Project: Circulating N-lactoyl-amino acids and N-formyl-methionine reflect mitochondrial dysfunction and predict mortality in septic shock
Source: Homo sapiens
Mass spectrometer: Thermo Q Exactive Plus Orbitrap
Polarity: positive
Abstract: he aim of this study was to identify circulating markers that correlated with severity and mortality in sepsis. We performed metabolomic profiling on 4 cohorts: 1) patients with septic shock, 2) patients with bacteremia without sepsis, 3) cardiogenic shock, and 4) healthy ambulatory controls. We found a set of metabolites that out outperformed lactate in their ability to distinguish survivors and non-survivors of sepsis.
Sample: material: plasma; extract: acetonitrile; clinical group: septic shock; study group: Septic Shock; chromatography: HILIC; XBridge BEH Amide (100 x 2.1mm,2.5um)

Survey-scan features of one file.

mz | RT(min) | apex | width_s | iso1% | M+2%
651.108 | 6.34 | 1.7e6 | 5 | 47 | 30
315.079 | 6.36 | 1.4e7 | 5 | 10 | 2
170.092 | 6.36 | 1.1e7 | 5 | - | -
365.105 | 6.36 | 4.5e6 | 8 | 13 | 2
147.076 | 6.36 | 3.3e6 | 6 | - | -
293.098 | 6.36 | 2.3e6 | 7 | 10 | -
377.145 | 6.38 | 4.3e6 | 11 | - | -
156.077 | 6.40 | 1.7e7 | 14 | 7 | -
110.071 | 6.40 | 2.7e6 | 14 | 6 | -
170.092 | 6.44 | 9.7e6 | 9 | - | -
393.119 | 6.44 | 1.6e6 | 11 | - | -
162.112 | 6.46 | 3.5e6 | 26 | 7 | -
118.086 | 6.48 | 1.7e6 | 19 | - | -
276.119 | 6.52 | 3.0e6 | 7 | 10 | 2
164.920 | 6.52 | 1.5e6 | 10 | - | -
293.098 | 6.56 | 9.5e7 | 7 | - | -
142.939 | 6.56 | 3.8e6 | 8 | - | -
249.108 | 6.56 | 3.1e6 | 8 | 10 | 1
262.888 | 6.56 | 2.2e6 | 8 | - | -
160.060 | 6.56 | 2.0e6 | 7 | - | -
295.102 | 6.56 | 1.6e6 | 6 | - | -
298.052 | 6.56 | 1.5e6 | 11 | 8 | 8
132.077 | 6.58 | 7.9e6 | 20 | - | -
229.118 | 6.60 | 9.6e6 | 11 | 11 | 1
147.076 | 6.62 | 4.6e6 | 16 | 6 | -
130.050 | 6.62 | 3.6e6 | 20 | 5 | -
129.066 | 6.62 | 2.1e6 | 22 | 7 | -
315.080 | 6.66 | 2.0e8 | 16 | 11 | 2
187.071 | 6.66 | 4.5e6 | 5 | 6 | -
235.092 | 6.68 | 2.4e7 | 12 | 8 | 1
189.087 | 6.68 | 1.4e7 | 5 | 6 | -
247.092 | 6.70 | 3.5e6 | 9 | 9 | -
293.098 | 6.72 | 1.1e9 | 7 | 11 | 2
623.135 | 6.72 | 2.2e7 | 6 | 25 | 6
160.060 | 6.72 | 2.1e7 | 7 | 7 | 1
132.065 | 6.72 | 8.5e6 | 7 | 5 | -
102.055 | 6.72 | 2.4e6 | 8 | 6 | -
186.539 | 6.72 | 1.9e6 | 6 | - | -
953.172 | 6.72 | 1.6e6 | 6 | 31 | -
331.044 | 6.74 | 1.9e8 | 7 | 11 | 2
